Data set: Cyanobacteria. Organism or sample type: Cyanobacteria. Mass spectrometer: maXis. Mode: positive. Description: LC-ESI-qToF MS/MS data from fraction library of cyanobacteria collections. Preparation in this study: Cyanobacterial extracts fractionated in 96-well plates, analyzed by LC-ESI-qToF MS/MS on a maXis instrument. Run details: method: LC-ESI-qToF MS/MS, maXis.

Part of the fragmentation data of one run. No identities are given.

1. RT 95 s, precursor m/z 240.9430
70.910 | 630 / 113.961 | 735 / 133.091 | 976 / 136.957 | 841 / 162.973 | 9999 / 163.979 | 886 / 164.964 | 646 / 172.952 | 646 / 177.103 | 660 / 180.985 | 2116 / 182.042 | 660 / 194.015 | 705 / 195.034 | 676 / 195.181 | 721 / 197.934 | 630 / 204.918 | 705 / 223.092 | 646 / 230.955 | 630

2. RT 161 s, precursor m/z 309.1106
109.057 | 1878 / 113.024 | 1746 / 136.976 | 1678 / 145.097 | 1746 / 170.956 | 1711 / 171.068 | 2550 / 176.135 | 1878 / 178.948 | 1543 / 181.081 | 1913 / 206.036 | 1746 / 223.074 | 1610 / 229.090 | 1543 / 230.958 | 3053 / 235.158 | 1644 / 246.994 | 1711 / 248.980 | 1577 / 263.225 | 1678 / 307.148 | 9999

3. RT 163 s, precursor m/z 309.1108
127.114 | 1754 / 135.117 | 1622 / 155.107 | 1754 / 193.088 | 2085 / 201.079 | 1589 / 203.090 | 1854 / 227.101 | 1556 / 230.957 | 3905 / 233.153 | 2416 / 242.081 | 1688 / 242.977 | 1655 / 248.015 | 1754 / 248.984 | 2217 / 252.096 | 1655 / 272.096 | 1721 / 277.141 | 1919 / 298.874 | 1919 / 307.150 | 9999

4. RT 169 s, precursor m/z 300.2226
94.074 | 5095 / 140.143 | 7268 / 148.122 | 5382 / 162.972 | 9913 / 180.063 | 5000 / 180.983 | 6986 / 204.072 | 4909 / 213.984 | 8777 / 220.088 | 6227 / 221.113 | 9999 / 222.984 | 5000 / 224.075 | 5568 / 224.950 | 5000 / 255.061 | 5191 / 267.104 | 5472 / 267.149 | 5095 / 283.125 | 5568 / 298.127 | 5663

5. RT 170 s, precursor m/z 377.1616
106.067 | 5276 / 129.070 | 4408 / 137.062 | 9999 / 191.113 | 4723 / 195.028 | 4567 / 233.152 | 5276 / 240.073 | 5906 / 242.099 | 4802 / 291.167 | 4408 / 295.167 | 5435 / 311.997 | 4408 / 313.211 | 4567 / 338.166 | 4567 / 356.134 | 4646 / 359.220 | 5512 / 375.098 | 5353 / 375.178 | 4802 / 375.215 | 9210

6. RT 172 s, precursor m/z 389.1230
121.100 | 5385 / 125.100 | 4078 / 136.974 | 7002 / 149.020 | 6310 / 174.092 | 4155 / 195.058 | 6001 / 209.149 | 4231 / 233.052 | 4384 / 248.970 | 4770 / 249.109 | 5462 / 297.111 | 4693 / 308.976 | 4155 / 309.137 | 5156 / 319.193 | 4770 / 326.990 | 5771 / 327.168 | 7461 / 361.706 | 4155 / 387.173 | 9999

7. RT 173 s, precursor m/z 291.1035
144.101 | 2331 / 146.115 | 2442 / 149.832 | 1825 / 160.130 | 9999 / 161.097 | 2500 / 185.134 | 2134 / 187.140 | 2134 / 215.145 | 1629 / 215.849 | 1685 / 241.187 | 1966 / 243.977 | 4015 / 244.985 | 2583 / 246.966 | 1685 / 272.191 | 1769 / 273.219 | 4297 / 274.217 | 3285 / 289.141 | 2134 / 289.175 | 4856

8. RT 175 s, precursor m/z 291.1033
142.121 | 1745 / 158.113 | 1353 / 160.132 | 9999 / 168.822 | 1614 / 173.070 | 1614 / 203.180 | 1353 / 204.201 | 1536 / 211.096 | 1926 / 214.050 | 1484 / 233.153 | 1979 / 243.070 | 1328 / 243.983 | 1745 / 271.170 | 1380 / 273.216 | 2161 / 275.115 | 1458 / 289.138 | 2603 / 289.179 | 2265 / 289.208 | 1952

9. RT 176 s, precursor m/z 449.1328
123.039 | 819 / 123.092 | 834 / 145.104 | 943 / 149.093 | 1036 / 186.958 | 1329 / 231.097 | 850 / 295.139 | 850 / 371.122 | 819 / 393.191 | 1128 / 404.158 | 897 / 405.189 | 1097 / 411.193 | 819 / 416.150 | 819 / 433.216 | 1190 / 447.102 | 1345 / 447.192 | 1777 / 447.225 | 1761 / 447.291 | 9999

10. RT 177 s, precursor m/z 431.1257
78.947 | 7502 / 91.052 | 6372 / 97.063 | 6499 / 135.080 | 6747 / 137.056 | 9999 / 147.086 | 6251 / 191.110 | 6874 / 203.085 | 6625 / 228.055 | 6251 / 238.125 | 6499 / 272.014 | 6372 / 314.190 | 6372 / 331.210 | 7249 / 339.145 | 6372 / 341.254 | 6499 / 392.085 | 6499 / 403.211 | 7375 / 406.221 | 7000

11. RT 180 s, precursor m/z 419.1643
123.116 | 785 / 154.041 | 732 / 175.115 | 905 / 203.155 | 705 / 253.118 | 824 / 290.010 | 838 / 290.081 | 692 / 291.188 | 692 / 302.144 | 771 / 315.193 | 692 / 329.152 | 905 / 337.197 | 785 / 365.180 | 851 / 384.155 | 718 / 402.244 | 771 / 417.136 | 1370 / 417.182 | 1130 / 417.224 | 9999

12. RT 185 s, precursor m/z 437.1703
128.069 | 734 / 151.067 | 695 / 179.071 | 1235 / 184.095 | 939 / 189.083 | 708 / 195.114 | 695 / 235.138 | 772 / 293.184 | 708 / 330.179 | 682 / 353.163 | 1222 / 360.700 | 746 / 371.179 | 952 / 389.187 | 926 / 391.188 | 734 / 419.233 | 913 / 434.289 | 1004 / 435.235 | 9999 / 435.304 | 1132

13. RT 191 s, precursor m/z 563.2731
212.060 | 4454 / 230.197 | 5180 / 235.135 | 4909 / 255.214 | 4725 / 269.235 | 4364 / 299.961 | 5816 / 305.097 | 5728 / 332.072 | 6271 / 333.204 | 4545 / 406.662 | 4816 / 410.168 | 4725 / 434.140 | 4635 / 467.240 | 4454 / 484.233 | 5000 / 512.333 | 4909 / 552.270 | 4364 / 561.185 | 5000 / 561.332 | 9999

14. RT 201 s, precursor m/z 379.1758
98.976 | 3987 / 137.062 | 2840 / 145.080 | 4752 / 164.101 | 3004 / 167.063 | 3004 / 196.071 | 2949 / 229.211 | 4533 / 235.147 | 3113 / 251.123 | 2840 / 267.185 | 3004 / 279.089 | 3223 / 281.097 | 2786 / 342.178 | 2786 / 359.255 | 2949 / 364.244 | 2786 / 376.920 | 3004 / 377.184 | 3769 / 377.229 | 9999

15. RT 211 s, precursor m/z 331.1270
111.040 | 7298 / 127.024 | 6891 / 150.025 | 6891 / 158.090 | 8375 / 176.998 | 7025 / 179.106 | 6623 / 205.012 | 7700 / 224.059 | 7973 / 233.150 | 9999 / 251.165 | 7025 / 264.962 | 7025 / 269.043 | 6350 / 281.181 | 7700 / 281.267 | 8107 / 283.136 | 6757 / 315.191 | 8917 / 329.081 | 8241 / 329.165 | 7834

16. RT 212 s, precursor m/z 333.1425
91.053 | 1777 / 145.102 | 1716 / 167.066 | 1416 / 177.090 | 1958 / 185.131 | 1445 / 213.125 | 1506 / 216.112 | 1476 / 231.134 | 1445 / 251.199 | 1416 / 268.159 | 1506 / 269.140 | 1596 / 269.225 | 1687 / 287.225 | 1807 / 297.136 | 1897 / 315.196 | 1897 / 317.211 | 1928 / 331.077 | 1777 / 331.187 | 9999

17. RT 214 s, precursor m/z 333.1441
119.083 | 1854 / 121.065 | 1792 / 126.149 | 1792 / 134.073 | 1918 / 144.093 | 2326 / 149.100 | 1666 / 156.949 | 2263 / 185.132 | 1761 / 205.009 | 1854 / 215.117 | 3522 / 221.099 | 1792 / 229.108 | 1949 / 244.107 | 1949 / 297.060 | 2138 / 301.173 | 3113 / 311.083 | 1761 / 331.071 | 4307 / 331.186 | 9999

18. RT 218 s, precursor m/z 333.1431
97.069 | 4698 / 121.101 | 4472 / 132.088 | 4168 / 134.978 | 4547 / 144.101 | 4698 / 145.099 | 3713 / 157.104 | 5456 / 161.128 | 7275 / 164.948 | 3788 / 191.101 | 6668 / 205.077 | 3864 / 217.131 | 4622 / 255.118 | 3942 / 268.115 | 4092 / 285.094 | 4319 / 331.190 | 6444 / 331.221 | 5909 / 331.259 | 9999

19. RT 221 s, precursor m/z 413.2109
109.026 | 7545 / 164.946 | 8199 / 209.195 | 7379 / 219.870 | 8199 / 224.068 | 8691 / 306.904 | 8199 / 308.968 | 8691 / 327.192 | 8037 / 352.289 | 9999 / 357.213 | 7545 / 365.219 | 8526 / 367.878 | 8037 / 369.134 | 8364 / 369.873 | 8037 / 371.098 | 7872 / 373.171 | 8037 / 376.329 | 7706 / 411.248 | 9676

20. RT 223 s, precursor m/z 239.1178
109.101 | 4254 / 123.114 | 5426 / 132.079 | 5000 / 138.970 | 4788 / 143.081 | 5955 / 147.115 | 4148 / 151.111 | 5000 / 162.972 | 9999 / 163.073 | 4467 / 168.063 | 7020 / 173.096 | 4361 / 174.095 | 4573 / 179.964 | 4894 / 180.981 | 4894 / 181.015 | 5316 / 211.064 | 4254 / 221.170 | 4361 / 237.092 | 6064

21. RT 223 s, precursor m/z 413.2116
127.038 | 7333 / 158.100 | 6499 / 168.954 | 7000 / 197.037 | 9001 / 197.118 | 8003 / 204.849 | 7834 / 233.037 | 6668 / 241.119 | 7169 / 254.156 | 8500 / 258.857 | 9503 / 274.152 | 9001 / 298.107 | 7169 / 333.212 | 9666 / 337.084 | 7333 / 340.241 | 7169 / 352.229 | 7333 / 352.282 | 9999 / 411.278 | 8668

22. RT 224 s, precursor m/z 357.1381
107.963 | 4465 / 135.115 | 5636 / 151.063 | 4465 / 174.970 | 5210 / 231.097 | 4574 / 255.128 | 5530 / 257.101 | 6381 / 276.165 | 4680 / 276.195 | 6061 / 279.202 | 4574 / 282.276 | 4680 / 295.969 | 4785 / 297.197 | 4360 / 322.269 | 4680 / 333.136 | 4465 / 338.254 | 4785 / 355.177 | 9999 / 355.285 | 7974

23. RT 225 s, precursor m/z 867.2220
307.152 | 338 / 437.191 | 1034 / 453.166 | 9999 / 453.238 | 471 / 454.167 | 2932 / 455.158 | 908 / 456.179 | 564 / 456.995 | 338 / 610.855 | 358 / 669.002 | 331 / 724.010 | 305 / 824.251 | 411

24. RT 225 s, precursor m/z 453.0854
133.029 | 1805 / 214.988 | 1841 / 239.159 | 9999 / 287.168 | 1624 / 292.074 | 1696 / 318.125 | 1733 / 319.660 | 1661 / 328.980 | 1877 / 373.176 | 1877 / 379.044 | 1733 / 385.092 | 1805 / 388.936 | 2166 / 401.099 | 1624 / 402.668 | 1733 / 414.715 | 1624 / 436.352 | 1624 / 451.216 | 2635 / 451.267 | 2237

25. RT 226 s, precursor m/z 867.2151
437.194 | 581 / 438.201 | 388 / 453.165 | 9999 / 454.171 | 3017 / 455.164 | 1555 / 456.165 | 328

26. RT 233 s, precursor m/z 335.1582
118.024 | 2681 / 139.075 | 2341 / 156.095 | 2242 / 165.170 | 2681 / 166.092 | 2633 / 169.100 | 2341 / 175.168 | 2292 / 185.044 | 2194 / 186.895 | 2536 / 188.151 | 2487 / 193.085 | 2194 / 225.129 | 2780 / 235.128 | 2633 / 258.274 | 2681 / 281.188 | 4193 / 287.191 | 2292 / 299.197 | 2341 / 333.201 | 9999

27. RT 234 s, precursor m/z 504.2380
143.083 | 1968 / 167.035 | 1968 / 184.955 | 2128 / 269.209 | 2088 / 278.176 | 1888 / 296.927 | 2009 / 321.009 | 1888 / 331.917 | 2209 / 346.735 | 1968 / 357.213 | 2009 / 432.310 | 9999 / 433.312 | 9644 / 434.306 | 2411 / 446.991 | 1928 / 460.307 | 3454 / 461.307 | 2490 / 487.260 | 2170 / 502.301 | 1888

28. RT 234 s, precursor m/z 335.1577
118.879 | 3847 / 123.114 | 3847 / 139.033 | 4274 / 145.097 | 7269 / 161.132 | 4274 / 169.099 | 5215 / 178.957 | 3933 / 179.119 | 5642 / 187.153 | 9999 / 191.160 | 3933 / 194.884 | 6669 / 200.107 | 3933 / 223.065 | 4360 / 288.126 | 4188 / 317.218 | 5470 / 333.149 | 4019 / 333.198 | 5470 / 333.237 | 3933

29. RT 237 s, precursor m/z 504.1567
154.080 | 7311 / 177.109 | 7165 / 214.915 | 7311 / 245.143 | 7611 / 247.041 | 7464 / 253.113 | 8056 / 261.147 | 8655 / 290.183 | 8509 / 313.288 | 8356 / 338.166 | 8209 / 339.155 | 8955 / 351.180 | 6866 / 430.069 | 8209 / 431.143 | 8509 / 437.184 | 9999 / 456.178 | 9101 / 471.839 | 8509 / 486.697 | 6716

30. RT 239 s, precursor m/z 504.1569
164.920 | 6714 / 195.095 | 6714 / 205.014 | 6428 / 270.719 | 6428 / 303.057 | 6714 / 326.142 | 6571 / 330.240 | 6142 / 337.270 | 5999 / 346.912 | 7856 / 365.074 | 6428 / 373.025 | 7428 / 389.882 | 6856 / 391.176 | 8856 / 398.148 | 9999 / 424.903 | 7856 / 457.714 | 6571 / 463.158 | 6142 / 484.317 | 6999

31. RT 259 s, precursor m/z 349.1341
109.070 | 5101 / 129.988 | 4400 / 131.024 | 4802 / 133.093 | 5901 / 175.152 | 4601 / 185.099 | 5200 / 214.988 | 4301 / 263.094 | 6099 / 267.954 | 8603 / 270.072 | 4601 / 277.217 | 5200 / 285.182 | 4400 / 296.173 | 5500 / 316.724 | 4601 / 330.085 | 5601 / 332.080 | 4400 / 347.171 | 9999 / 347.206 | 4601

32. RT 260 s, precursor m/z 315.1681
111.120 | 2920 / 141.071 | 3430 / 143.040 | 3723 / 144.101 | 2920 / 145.102 | 3430 / 171.938 | 3064 / 203.068 | 4307 / 248.968 | 8756 / 249.983 | 3283 / 282.932 | 4963 / 290.916 | 3064 / 295.088 | 2846 / 300.072 | 3575 / 312.212 | 2993 / 313.066 | 2993 / 313.176 | 5181 / 313.205 | 9999 / 313.269 | 5913

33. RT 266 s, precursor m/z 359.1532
157.096 | 9816 / 245.187 | 7818 / 253.098 | 7635 / 267.267 | 7275 / 281.995 | 9455 / 283.169 | 7275 / 288.921 | 7452 / 300.938 | 8001 / 301.176 | 7275 / 309.997 | 9455 / 310.025 | 7091 / 311.165 | 8185 / 318.139 | 9999 / 320.981 | 8545 / 327.159 | 8001 / 328.259 | 8545 / 357.202 | 7452 / 357.251 | 8001

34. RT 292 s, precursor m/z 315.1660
119.081 | 6500 / 140.914 | 4298 / 145.094 | 4600 / 157.099 | 4700 / 157.983 | 4198 / 195.081 | 4497 / 218.186 | 4198 / 220.218 | 5199 / 261.084 | 5498 / 267.010 | 5000 / 268.172 | 4298 / 272.944 | 4298 / 294.190 | 5299 / 295.184 | 4497 / 297.088 | 4397 / 313.171 | 4600 / 313.211 | 9999 / 313.271 | 6699

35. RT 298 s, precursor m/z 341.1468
137.056 | 1802 / 161.137 | 1770 / 209.169 | 1638 / 211.131 | 1967 / 241.197 | 1606 / 249.183 | 2491 / 277.178 | 9999 / 278.187 | 2557 / 279.194 | 2720 / 282.912 | 1606 / 286.309 | 1442 / 295.187 | 1442 / 301.220 | 2688 / 305.084 | 1541 / 309.220 | 1671 / 317.681 | 1475 / 323.200 | 4425 / 324.199 | 1967

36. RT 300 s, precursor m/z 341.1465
117.047 | 1483 / 117.068 | 1903 / 131.088 | 1644 / 137.059 | 2675 / 142.076 | 1451 / 151.829 | 1806 / 159.005 | 1419 / 217.076 | 1515 / 225.109 | 1483 / 247.057 | 1676 / 249.184 | 1837 / 271.129 | 2839 / 277.178 | 9999 / 277.248 | 1515 / 278.182 | 1774 / 323.194 | 3805 / 323.249 | 1451 / 326.182 | 1419

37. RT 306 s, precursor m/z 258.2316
104.996 | 4653 / 109.105 | 7213 / 141.974 | 4420 / 165.166 | 6395 / 167.076 | 4768 / 169.959 | 5119 / 177.083 | 5697 / 189.163 | 4884 / 214.921 | 4420 / 215.920 | 4420 / 227.113 | 8257 / 228.101 | 7444 / 239.913 | 5933 / 241.206 | 4186 / 241.259 | 5466 / 256.194 | 5582 / 256.259 | 4304 / 256.299 | 9999

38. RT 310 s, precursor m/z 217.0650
127.042 | 7269 / 128.985 | 8637 / 143.029 | 7269 / 152.961 | 9243 / 161.094 | 6817 / 162.106 | 6817 / 162.974 | 8333 / 164.979 | 6513 / 166.046 | 9089 / 171.065 | 9392 / 173.083 | 6668 / 174.970 | 9999 / 179.991 | 6817 / 187.080 | 9547 / 189.102 | 7269 / 215.087 | 8482 / 215.113 | 9696 / 215.172 | 6817

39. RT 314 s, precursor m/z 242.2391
95.053 | 6707 / 107.047 | 6234 / 134.997 | 5411 / 139.073 | 5648 / 140.143 | 6944 / 143.998 | 9999 / 145.102 | 6471 / 158.967 | 4940 / 161.974 | 5411 / 162.971 | 8708 / 166.999 | 6116 / 172.871 | 5295 / 178.018 | 5648 / 183.012 | 4825 / 201.040 | 6707 / 212.962 | 5177 / 217.986 | 4706 / 239.078 | 5059

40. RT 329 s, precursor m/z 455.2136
127.035 | 5512 / 252.899 | 7178 / 253.168 | 5383 / 332.867 | 5641 / 333.274 | 5899 / 335.260 | 5899 / 338.159 | 6283 / 339.185 | 9361 / 343.198 | 7562 / 351.069 | 7308 / 353.058 | 6537 / 395.281 | 9999 / 416.118 | 6024 / 424.719 | 6283 / 429.885 | 6024 / 436.249 | 5770 / 442.170 | 5641 / 455.211 | 7178

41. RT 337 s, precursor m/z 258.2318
101.948 | 5525 / 110.986 | 4587 / 127.116 | 7412 / 147.122 | 4706 / 155.036 | 4353 / 176.963 | 6118 / 178.941 | 5999 / 189.164 | 8468 / 205.103 | 8118 / 207.171 | 5999 / 219.095 | 5056 / 239.130 | 6937 / 241.079 | 5644 / 256.263 | 9999 / 256.300 | 6231

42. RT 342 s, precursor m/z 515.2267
183.031 | 8103 / 188.102 | 6582 / 243.945 | 9999 / 255.208 | 5317 / 264.959 | 6077 / 315.080 | 7723 / 322.948 | 5822 / 360.236 | 6457 / 381.256 | 5572 / 425.133 | 5317 / 427.240 | 6332 / 442.815 | 6837 / 450.333 | 7723 / 494.225 | 5697 / 495.322 | 6077 / 507.997 | 5952 / 512.478 | 5697 / 513.384 | 5822

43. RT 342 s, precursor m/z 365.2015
152.074 | 2958 / 165.163 | 2958 / 170.995 | 3099 / 179.159 | 3521 / 181.133 | 3450 / 194.029 | 3804 / 196.139 | 3662 / 235.159 | 3170 / 301.252 | 3593 / 303.266 | 2958 / 319.265 | 3733 / 321.837 | 3521 / 328.190 | 2747 / 338.284 | 3310 / 343.884 | 2887 / 344.925 | 3310 / 347.255 | 9999 / 362.191 | 2887

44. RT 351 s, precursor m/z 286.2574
111.080 | 4593 / 127.109 | 3872 / 160.806 | 4502 / 172.970 | 3512 / 187.145 | 4413 / 191.187 | 5494 / 195.985 | 4413 / 215.049 | 4053 / 225.165 | 4325 / 234.035 | 4862 / 243.113 | 4325 / 264.926 | 4053 / 266.149 | 5222 / 267.078 | 3872 / 268.915 | 3332 / 269.937 | 3784 / 275.147 | 4954 / 284.296 | 9999

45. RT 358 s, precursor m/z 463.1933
95.086 | 1968 / 107.086 | 2008 / 127.150 | 2244 / 153.047 | 1968 / 177.117 | 2204 / 183.066 | 1929 / 254.144 | 2204 / 268.090 | 2008 / 315.174 | 2833 / 345.180 | 2125 / 419.241 | 2244 / 431.255 | 1968 / 435.704 | 2046 / 441.739 | 2008 / 444.214 | 1968 / 454.731 | 2008 / 456.723 | 2244 / 461.284 | 9999

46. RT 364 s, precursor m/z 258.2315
97.967 | 2618 / 111.116 | 2826 / 121.100 | 2409 / 126.097 | 1885 / 142.123 | 2252 / 189.163 | 2252 / 193.118 | 2566 / 214.918 | 1990 / 240.937 | 1885 / 243.215 | 2146 / 254.931 | 2723 / 256.259 | 2252 / 256.299 | 9999

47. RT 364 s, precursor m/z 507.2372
149.134 | 9468 / 152.042 | 7857 / 155.065 | 9285 / 171.063 | 8035 / 184.031 | 7503 / 193.007 | 8754 / 243.124 | 9999 / 247.110 | 8754 / 291.999 | 7680 / 310.105 | 8035 / 319.930 | 9108 / 396.162 | 8394 / 415.270 | 9468 / 427.249 | 7680 / 432.082 | 8754 / 452.230 | 9468 / 459.333 | 8754 / 467.089 | 9108

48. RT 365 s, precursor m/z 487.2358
133.083 | 9679 / 140.068 | 9999 / 160.948 | 8528 / 219.045 | 9181 / 227.092 | 8692 / 265.173 | 7541 / 287.117 | 8692 / 313.279 | 7541 / 331.011 | 8857 / 383.150 | 8035 / 395.224 | 9510 / 432.173 | 7706 / 440.837 | 8035 / 447.206 | 9350 / 448.212 | 7870 / 466.522 | 8199 / 485.045 | 8364 / 485.297 | 9679

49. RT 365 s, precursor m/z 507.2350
127.033 | 9836 / 143.141 | 7258 / 157.004 | 8870 / 202.102 | 6775 / 239.241 | 7904 / 243.115 | 7421 / 256.271 | 8387 / 337.096 | 7095 / 366.250 | 9196 / 381.203 | 8707 / 441.894 | 6452 / 462.718 | 8067 / 467.266 | 9999 / 472.878 | 7904 / 483.057 | 7095 / 486.251 | 6775 / 490.359 | 6612 / 491.347 | 7741

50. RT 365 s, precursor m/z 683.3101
129.075 | 4418 / 186.080 | 4186 / 193.082 | 3178 / 259.078 | 4263 / 273.082 | 3876 / 313.270 | 9999 / 314.272 | 5038 / 351.957 | 3566 / 383.142 | 4883 / 388.246 | 3643 / 399.158 | 3411 / 485.332 | 3488 / 514.250 | 4108 / 537.796 | 4651 / 541.341 | 3721 / 569.323 | 3721 / 650.299 | 3411 / 679.489 | 4186

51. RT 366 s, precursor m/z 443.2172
54.904 | 4480 / 109.066 | 4062 / 227.149 | 6250 / 268.136 | 3647 / 275.118 | 4167 / 300.248 | 3853 / 315.179 | 3958 / 326.894 | 3958 / 329.283 | 3958 / 331.134 | 4689 / 331.163 | 6877 / 335.060 | 4791 / 363.203 | 4585 / 369.262 | 8853 / 400.208 | 4480 / 441.265 | 9999 / 443.223 | 3125

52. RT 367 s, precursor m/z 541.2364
65.067 | 1497 / 107.006 | 1497 / 122.964 | 1497 / 138.014 | 1524 / 149.032 | 1690 / 152.981 | 1440 / 220.133 | 1746 / 259.129 | 2604 / 260.133 | 1469 / 268.143 | 2576 / 295.199 | 1469 / 366.251 | 9999 / 366.752 | 6263 / 367.254 | 1580 / 368.244 | 2106 / 375.252 | 6761 / 375.769 | 4129 / 539.387 | 2327

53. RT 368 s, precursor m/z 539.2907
131.016 | 1553 / 152.020 | 1642 / 161.027 | 3713 / 170.031 | 1523 / 190.113 | 1095 / 193.112 | 1509 / 202.120 | 1775 / 211.125 | 1228 / 259.137 | 1731 / 260.133 | 1553 / 261.026 | 1228 / 268.138 | 1183 / 366.251 | 9999 / 366.751 | 3120 / 367.254 | 1968 / 375.253 | 1376 / 375.759 | 2602 / 501.229 | 1095

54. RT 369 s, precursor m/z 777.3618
110.977 | 1064 / 144.982 | 1128 / 162.053 | 2191 / 170.997 | 1660 / 189.094 | 1362 / 214.079 | 1064 / 236.024 | 1297 / 343.218 | 1319 / 347.669 | 1319 / 358.180 | 1297 / 431.231 | 9999 / 432.234 | 1468 / 449.244 | 2425 / 450.235 | 1489 / 568.872 | 1297 / 612.376 | 1213 / 731.494 | 1234 / 732.510 | 1191

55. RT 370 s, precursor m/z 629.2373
135.080 | 2018 / 185.015 | 1956 / 186.042 | 2174 / 239.237 | 2671 / 243.085 | 1956 / 257.255 | 1832 / 286.303 | 2143 / 313.271 | 2795 / 359.397 | 2174 / 373.108 | 6738 / 455.214 | 2639 / 455.739 | 1863 / 457.740 | 2174 / 467.298 | 2236 / 497.307 | 9999 / 498.316 | 4285 / 515.319 | 2298 / 627.506 | 1863

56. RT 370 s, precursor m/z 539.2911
146.021 | 2082 / 152.022 | 1778 / 161.029 | 1843 / 170.032 | 4163 / 170.997 | 3298 / 194.997 | 1887 / 202.121 | 4684 / 259.137 | 2386 / 260.142 | 2342 / 268.143 | 1865 / 357.288 | 1823 / 366.251 | 9999 / 366.345 | 1388 / 366.755 | 5812 / 367.250 | 2277 / 375.255 | 1584 / 375.754 | 2213 / 519.313 | 1496

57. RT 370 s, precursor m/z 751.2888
238.187 | 2161 / 261.022 | 2521 / 278.906 | 2791 / 284.014 | 2431 / 291.194 | 2206 / 336.237 | 2521 / 351.188 | 2476 / 401.148 | 2206 / 405.176 | 2206 / 406.314 | 2161 / 408.784 | 2161 / 479.342 | 2161 / 497.305 | 8876 / 498.305 | 9999 / 539.394 | 2521 / 551.223 | 2476 / 749.370 | 2161 / 749.492 | 2881

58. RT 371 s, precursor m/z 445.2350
97.026 | 780 / 101.002 | 1135 / 186.965 | 793 / 189.075 | 2585 / 211.110 | 711 / 231.960 | 711 / 313.272 | 9999 / 314.278 | 2230 / 354.184 | 793 / 369.259 | 3830 / 370.268 | 2147 / 383.191 | 1122 / 403.143 | 752 / 427.304 | 3735 / 428.311 | 793 / 442.216 | 752 / 442.262 | 738 / 443.295 | 1518

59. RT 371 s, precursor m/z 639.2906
171.055 | 4066 / 259.074 | 5761 / 266.123 | 3475 / 291.109 | 3644 / 312.099 | 3728 / 313.271 | 9999 / 369.256 | 3558 / 381.208 | 3644 / 433.721 | 5506 / 438.741 | 4491 / 465.232 | 4744 / 466.220 | 3897 / 468.237 | 3558 / 494.184 | 4066 / 511.315 | 3728 / 568.216 | 3558 / 587.405 | 4152 / 636.454 | 4405

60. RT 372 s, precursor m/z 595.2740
109.099 | 7627 / 166.996 | 9488 / 223.047 | 9658 / 229.084 | 7116 / 233.219 | 7797 / 253.152 | 6949 / 315.150 | 7627 / 339.116 | 8813 / 341.078 | 7457 / 397.192 | 9999 / 413.289 | 7968 / 418.732 | 7286 / 424.210 | 7457 / 456.910 | 8643 / 495.180 | 8983 / 519.251 | 7116 / 553.683 | 7797 / 593.289 | 7116

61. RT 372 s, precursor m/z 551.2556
121.100 | 6143 / 168.145 | 6430 / 169.080 | 7858 / 186.082 | 7284 / 265.163 | 6003 / 272.165 | 8571 / 275.157 | 9999 / 288.143 | 7998 / 299.965 | 6143 / 303.130 | 7717 / 379.191 | 6998 / 412.153 | 6570 / 425.222 | 6430 / 457.339 | 7858 / 510.695 | 6430 / 519.002 | 6998 / 548.400 | 7571 / 549.209 | 7431

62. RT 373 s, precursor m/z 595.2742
147.030 | 8723 / 187.107 | 9815 / 191.113 | 8361 / 199.137 | 7636 / 227.125 | 7090 / 239.241 | 7636 / 243.060 | 7090 / 246.104 | 9269 / 326.918 | 7268 / 327.930 | 7268 / 375.207 | 7998 / 415.359 | 7268 / 422.208 | 9090 / 459.218 | 9999 / 485.351 | 7998 / 510.268 | 8544 / 542.234 | 7452 / 593.318 | 7268

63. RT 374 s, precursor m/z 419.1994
142.059 | 9999 / 169.026 | 5617 / 171.058 | 5479 / 199.160 | 6164 / 217.044 | 6576 / 260.068 | 6851 / 279.092 | 6986 / 293.130 | 4932 / 331.228 | 5617 / 343.087 | 5479 / 361.052 | 5070 / 361.154 | 5070 / 371.152 | 5342 / 375.215 | 5342 / 382.881 | 5204 / 393.864 | 6711 / 406.185 | 5754 / 417.142 | 7120

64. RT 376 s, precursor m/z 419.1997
127.033 | 6723 / 146.088 | 7708 / 149.020 | 9999 / 253.073 | 6557 / 257.233 | 8036 / 281.181 | 7708 / 294.098 | 8853 / 295.133 | 6885 / 341.266 | 6885 / 343.235 | 6557 / 347.105 | 8525 / 365.166 | 9020 / 370.869 | 9181 / 376.102 | 6885 / 415.928 | 8036 / 416.780 | 7051 / 417.206 | 9999 / 417.296 | 6229

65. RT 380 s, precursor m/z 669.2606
149.088 | 1720 / 211.020 | 1720 / 229.112 | 1923 / 239.235 | 4080 / 243.082 | 2362 / 271.155 | 1837 / 313.272 | 6386 / 331.103 | 2537 / 400.953 | 1691 / 413.142 | 3585 / 414.144 | 2770 / 475.323 | 2712 / 497.304 | 9999 / 498.310 | 4519 / 499.317 | 2070 / 597.324 | 1865 / 607.262 | 1808 / 669.255 | 1662

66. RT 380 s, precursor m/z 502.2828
133.084 | 1086 / 165.088 | 928 / 177.111 | 671 / 204.044 | 553 / 209.119 | 691 / 243.089 | 543 / 247.202 | 1165 / 291.228 | 1283 / 292.233 | 780 / 304.119 | 592 / 313.276 | 592 / 314.275 | 612 / 335.261 | 1589 / 359.205 | 6078 / 360.207 | 1116 / 485.346 | 9999 / 486.348 | 4323 / 500.540 | 622

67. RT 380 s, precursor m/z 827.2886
95.084 | 4056 / 151.080 | 4056 / 170.995 | 4337 / 231.942 | 4715 / 291.103 | 4337 / 314.279 | 4715 / 327.149 | 4244 / 333.947 | 4150 / 343.147 | 4150 / 464.213 | 5846 / 497.309 | 4337 / 571.173 | 5093 / 572.197 | 6601 / 620.484 | 6317 / 659.363 | 9999 / 665.385 | 8581 / 671.373 | 6695 / 686.418 | 4150

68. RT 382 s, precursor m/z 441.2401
121.061 | 1283 / 122.072 | 867 / 127.145 | 900 / 133.085 | 1999 / 141.091 | 917 / 165.091 | 2149 / 209.115 | 2149 / 227.121 | 967 / 235.166 | 1083 / 247.207 | 917 / 253.143 | 900 / 271.150 | 1183 / 291.234 | 2583 / 292.238 | 883 / 315.179 | 9999 / 316.180 | 4033 / 335.258 | 1250 / 354.110 | 833

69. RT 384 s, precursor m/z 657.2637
165.089 | 2834 / 185.042 | 2999 / 239.235 | 4502 / 243.085 | 3388 / 249.040 | 2890 / 257.242 | 3777 / 314.271 | 3777 / 355.279 | 2668 / 357.149 | 2999 / 367.294 | 3111 / 401.138 | 3167 / 477.352 | 9999 / 478.373 | 3279 / 497.307 | 8169 / 498.302 | 5612 / 550.388 | 3167 / 575.836 | 2834 / 653.398 | 4278

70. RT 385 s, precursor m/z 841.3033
145.066 | 2954 / 177.164 | 3080 / 206.087 | 3268 / 237.174 | 3586 / 295.167 | 3080 / 313.266 | 5283 / 329.189 | 3647 / 361.248 | 2954 / 424.165 | 3773 / 495.331 | 3080 / 497.312 | 3207 / 585.207 | 3333 / 659.355 | 9999 / 660.349 | 5345 / 661.341 | 3268 / 680.399 | 3900 / 793.349 | 3900 / 820.439 | 3080

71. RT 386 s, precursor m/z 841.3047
121.067 | 2370 / 141.148 | 2517 / 226.953 | 3147 / 243.107 | 1888 / 319.112 | 2295 / 407.168 | 2258 / 478.322 | 2592 / 505.242 | 1999 / 509.370 | 1963 / 530.264 | 1888 / 577.279 | 2147 / 585.216 | 4035 / 659.353 | 9999 / 661.383 | 1963 / 661.474 | 2443 / 679.416 | 2813 / 707.291 | 1999 / 837.452 | 2888

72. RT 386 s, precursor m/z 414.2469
93.069 | 866 / 121.064 | 980 / 127.147 | 1095 / 155.085 | 801 / 165.087 | 1323 / 167.102 | 719 / 227.176 | 751 / 247.207 | 1290 / 261.077 | 801 / 271.153 | 9999 / 272.160 | 2026 / 273.156 | 784 / 291.242 | 1013 / 297.280 | 980 / 341.133 | 833 / 350.658 | 833 / 397.292 | 3217 / 398.304 | 1078

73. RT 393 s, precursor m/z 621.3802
105.071 | 731 / 255.172 | 718 / 356.299 | 731 / 382.394 | 718 / 387.396 | 2258 / 397.220 | 744 / 405.404 | 4528 / 406.412 | 1488 / 423.417 | 2636 / 424.418 | 1371 / 441.427 | 2754 / 442.396 | 718 / 442.432 | 1396 / 444.226 | 862 / 456.238 | 1254 / 459.438 | 9999 / 460.439 | 2441 / 619.408 | 1031

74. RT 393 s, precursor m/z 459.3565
121.065 | 2895 / 149.095 | 2398 / 165.089 | 3213 / 209.120 | 2036 / 221.134 | 2126 / 276.042 | 2307 / 289.682 | 2081 / 291.227 | 3122 / 315.178 | 9999 / 316.186 | 2671 / 335.672 | 2489 / 337.159 | 4299 / 351.176 | 2353 / 397.775 | 2171 / 441.319 | 5156 / 441.409 | 2624 / 442.323 | 8598 / 457.285 | 2217
